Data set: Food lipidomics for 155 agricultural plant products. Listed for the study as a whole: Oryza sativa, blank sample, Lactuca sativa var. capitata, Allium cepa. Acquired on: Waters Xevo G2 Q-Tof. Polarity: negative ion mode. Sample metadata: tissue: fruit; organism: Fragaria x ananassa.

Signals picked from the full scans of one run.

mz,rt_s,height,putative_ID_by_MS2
197.809,5,6.6e2,
320.715,7,7.6e2,
219.841,7,8.4e2,
178.842,9,1.5e3,
197.808,10,8.0e2,
210.950,10,5.9e2,
379.083,13,2.5e3,
178.841,13,2.0e3,
404.104,14,6.9e3,C20H17F3N3OS-
377.087,14,5.7e3,
176.843,14,1.2e3,
180.838,14,1.1e3,
341.108,15,7.1e4,
173.009,15,1.2e4,
387.116,15,5.3e3,
577.136,15,3.7e3,
865.203,15,1.4e3,
100.933,15,8.3e2,
849.204,15,7.4e2,
117.019,16,3.0e4,
142.998,16,9.0e3,
179.056,16,8.6e3,
593.130,16,6.4e3,
431.098,16,6.1e3,
113.024,16,5.2e3,
161.045,16,4.6e3,
325.092,16,4.2e3,
191.057,16,3.9e3,
112.987,16,3.8e3,
101.023,16,3.3e3,
175.024,16,3.1e3,
145.061,16,2.4e3,
473.108,16,1.8e3,
203.080,16,1.6e3,
283.023,16,1.4e3,
285.046,16,1.4e3,
111.008,16,1.1e3,
128.036,16,8.5e2,
271.060,16,8.1e2,
165.017,16,5.3e2,
